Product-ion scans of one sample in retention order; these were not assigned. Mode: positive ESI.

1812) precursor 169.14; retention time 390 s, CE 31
152.03 5
151.07 100
150.24 15
148.99 2
141.13 32
140.16 4
136.97 36
125.10 2
123.14 15
109.15 4
107.09 8

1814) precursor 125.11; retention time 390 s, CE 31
125.10 10
107.04 100
97.17 3
93.09 10

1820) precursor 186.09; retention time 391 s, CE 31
170.01 55
168.99 82
168.09 34
167.07 100
159.12 4
158.06 5
157.12 23
155.07 4
153.96 14
153.09 11
151.10 7
149.27 10
144.09 2
143.11 13
142.24 6
141.07 10
140.13 13
139.09 19
138.17 5
129.15 3
127.13 2
126.16 9
125.22 6
123.07 16
120.07 7
111.07 9
110.06 75
107.18 2
104.15 5
97.21 2
95.08 5
77.04 4

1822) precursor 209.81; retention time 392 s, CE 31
192.08 2
191.07 3
182.11 2
179.95 2
177.92 100
167.10 4
164.00 6
163.06 10
139.06 5

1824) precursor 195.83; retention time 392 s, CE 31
163.96 100

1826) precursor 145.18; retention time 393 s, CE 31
127.01 100
102.06 3
100.99 2
99.07 27
98.20 3
85.20 14

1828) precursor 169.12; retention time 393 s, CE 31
152.10 5
151.10 100
150.30 19
149.06 4
141.12 41
140.26 6
137.00 29
126.11 2
125.10 3
123.14 17
109.20 3
107.18 7

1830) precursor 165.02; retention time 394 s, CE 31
149.90 3
133.96 31
133.02 100
131.98 52
118.06 13

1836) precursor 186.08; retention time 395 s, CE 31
170.04 55
169.08 92
168.25 62
167.08 100
159.14 4
158.15 8
157.07 27
155.05 2
154.01 17
153.06 8
151.17 14
150.35 4
149.22 9
145.06 2
144.01 3
143.06 15
142.14 4
141.14 6
140.12 14
139.15 21
138.16 7
129.20 2
127.10 3
126.19 10
125.17 7
123.10 18
120.02 9
111.13 10
110.10 76
107.18 3
104.12 8
97.21 3
95.11 7
85.10 2
83.10 3
77.09 4

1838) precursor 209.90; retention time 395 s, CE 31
191.01 2
177.89 100
167.08 4
163.97 6
163.03 7
139.06 4

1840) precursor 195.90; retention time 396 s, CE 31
163.96 100

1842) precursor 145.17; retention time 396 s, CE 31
128.12 2
127.03 100
102.07 3
101.11 2
99.09 27
98.34 3
85.07 18

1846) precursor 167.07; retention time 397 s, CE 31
153.02 5
150.05 4
149.05 28
148.08 6
139.19 11
138.17 7
136.10 4
134.95 100
133.94 7
132.95 2
125.20 4
124.12 2
123.09 5
121.11 17
120.14 23
107.14 3
105.08 3

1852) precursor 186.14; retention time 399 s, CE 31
170.04 60
169.07 100
168.26 71
167.08 100
159.07 4
158.17 9
157.08 22
155.05 5
154.01 13
153.08 9
151.21 10
150.46 4
149.08 9
144.09 5
143.09 15
142.03 5
141.05 8
140.10 12
139.12 22
138.09 9
129.15 2
126.14 9
125.13 4
123.12 21
120.12 10
114.08 2
111.19 10
110.07 76
107.11 3
104.11 4
97.02 4
95.16 5
77.04 5

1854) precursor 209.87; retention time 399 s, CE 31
177.88 100
167.10 3
164.11 6
163.03 5
139.17 3

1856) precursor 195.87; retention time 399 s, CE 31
164.05 100

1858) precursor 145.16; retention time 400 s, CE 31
127.01 100
102.02 4
99.08 28
98.18 3
85.13 17

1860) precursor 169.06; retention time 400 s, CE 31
152.16 5
151.11 100
150.31 17
148.98 3
141.21 35
140.13 4
137.05 15
123.14 13
109.20 3
107.15 6

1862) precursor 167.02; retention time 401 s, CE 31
153.00 4
150.06 4
149.05 45
148.00 7
140.16 3
139.06 15
138.15 9
136.02 3
134.94 100
134.12 11
133.07 3
131.92 2
131.18 2
125.16 5
124.19 2
123.14 11
122.07 2
121.07 28
120.09 35
111.15 3
107.08 5
105.16 4

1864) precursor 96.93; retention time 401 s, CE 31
97.11 5
79.04 100
69.10 19
55.13 10

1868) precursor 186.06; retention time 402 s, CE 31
170.00 64
169.05 93
168.23 47
167.09 100
158.17 6
157.07 24
154.96 2
154.02 7
153.06 11
151.16 11
150.39 5
149.07 9
144.15 2
143.10 12
142.25 3
141.19 5
140.18 8
139.18 21
138.20 7
129.07 3
126.10 6
125.09 5
123.21 17
121.23 2
120.13 9
111.15 7
110.08 64
107.18 2
104.08 6
97.10 3
94.98 7
77.03 5

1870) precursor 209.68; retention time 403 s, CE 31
192.07 3
191.10 4
181.97 3
180.05 3
177.95 100
167.17 5
164.10 6
163.03 14
139.06 6

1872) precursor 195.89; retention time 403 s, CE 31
163.99 100

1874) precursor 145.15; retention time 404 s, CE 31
127.08 100
102.00 4
99.10 27
98.26 4
85.14 17

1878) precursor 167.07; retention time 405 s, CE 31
153.04 3
150.12 8
149.04 63
148.17 12
140.10 3
139.17 19
138.18 18
137.12 3
136.05 5
134.96 100
134.03 9
132.01 2
131.07 3
130.16 2
125.19 6
124.18 4
123.05 14
122.17 4
121.18 41
120.05 51
111.11 4
109.08 4
107.16 7
105.08 6
97.06 3

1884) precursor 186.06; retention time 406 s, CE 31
170.06 100
169.04 98
168.18 45
167.05 91
158.16 8
157.12 21
155.09 2
154.04 6
153.02 10
151.28 9
150.67 7
149.14 9
143.03 18
142.33 4
141.12 4
140.08 7
139.14 16
138.36 7
129.18 3
126.14 7
125.09 5
123.12 23
120.07 11
111.15 9
110.10 56
107.15 2
104.15 9
95.08 9
77.12 6
71.08 2

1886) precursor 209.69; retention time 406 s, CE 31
195.52 2
192.07 3
191.07 4
180.03 2
178.00 100
177.10 5
167.17 7
164.04 7
162.99 15
139.12 7

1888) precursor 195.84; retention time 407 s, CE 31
178.03 3
176.99 2
163.89 100

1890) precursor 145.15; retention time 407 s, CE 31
127.01 100
117.11 2
102.02 5
99.09 26
98.33 4
85.10 18

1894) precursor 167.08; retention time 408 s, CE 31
167.09 2
153.08 4
150.17 17
149.05 99
148.03 20
140.20 7
139.15 41
138.12 22
137.24 4
135.98 9
135.03 92
134.09 13
132.02 7
131.13 7
130.10 7
126.25 3
125.17 13
124.09 12
123.06 23
122.13 4
121.20 83
120.09 100
111.16 6
109.10 8
107.04 17
105.19 8
97.19 4
95.18 3
93.22 3
81.19 3
75.00 2

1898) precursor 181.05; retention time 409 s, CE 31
164.08 4
163.07 27
162.06 9
161.03 2
153.11 4
152.03 8
148.98 83
135.11 28
134.15 100
133.15 58
132.40 4
123.14 2

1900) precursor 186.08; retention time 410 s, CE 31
170.10 77
169.05 100
168.24 42
167.08 76
158.16 6
157.11 17
154.12 4
153.05 6
151.07 14
150.20 3
149.07 7
144.09 3
142.93 21
141.06 4
140.19 10
139.10 16
138.16 6
126.19 5
125.16 6
123.18 20
120.06 12
111.11 7
110.16 46
109.25 2
107.06 2
104.11 9
100.16 3
97.18 2
95.10 8
77.02 5

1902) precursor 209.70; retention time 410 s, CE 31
192.06 4
191.02 3
181.94 3
179.94 3
177.88 100
167.18 6
164.06 7
163.03 14
139.04 7

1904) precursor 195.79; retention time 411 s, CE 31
179.09 2
178.04 6
177.02 5
167.09 2
163.96 100
151.04 2
149.17 2

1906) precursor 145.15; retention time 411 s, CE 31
127.01 100
103.14 3
102.09 6
99.08 27
98.21 4
85.10 20

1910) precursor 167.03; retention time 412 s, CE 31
150.13 8
149.09 91
148.14 18
140.15 5
139.16 37
138.12 22
137.06 4
136.11 8
135.06 46
134.04 12
133.13 3
132.09 5
131.32 6
130.04 3
126.17 3
125.15 16
124.10 9
123.20 19
122.24 7
121.10 71
120.07 100
111.20 5
110.27 2
109.16 5
108.21 3
107.10 12
105.16 9
97.16 3
95.15 3
93.26 3
81.20 3

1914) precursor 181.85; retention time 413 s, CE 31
165.00 3
164.03 14
163.10 11
162.00 4
154.13 5
153.11 4
150.05 3
148.99 29
140.05 2
136.12 7
135.10 44
134.13 100
133.15 48

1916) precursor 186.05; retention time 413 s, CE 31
170.04 81
169.06 100
168.22 39
167.13 95
158.11 6
157.16 15
154.06 3
153.04 8
151.15 15
150.09 3
149.06 8
142.91 20
141.10 4
140.17 8
139.24 16
138.10 6
129.21 3
126.96 2
126.13 5
125.14 4
123.23 22
120.11 13
111.10 7
110.07 47
107.20 2
104.05 10
99.97 2
97.18 2
95.12 10
77.06 7

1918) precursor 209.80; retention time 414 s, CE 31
192.08 5
191.14 4
182.03 3
179.97 3
177.92 100
167.10 8
164.05 7
163.02 15
139.04 7

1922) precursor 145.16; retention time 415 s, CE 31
127.02 100
117.15 2
103.08 2
101.98 7
99.09 29
98.28 4
85.13 19

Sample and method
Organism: Rattus norvegicus
Mass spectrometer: Thermo Q Exactive Orbitrap
Study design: Study of cerebral metabolite pools in rat brain after acute cocaine injection and after withdrawal following repeated cocaine, compared with controls.
Method: positive mode, reversed phase C18-PFP
Material: brain tissue
Sample: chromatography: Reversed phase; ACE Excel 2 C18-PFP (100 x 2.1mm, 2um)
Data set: Cocaine administration and withdrawal
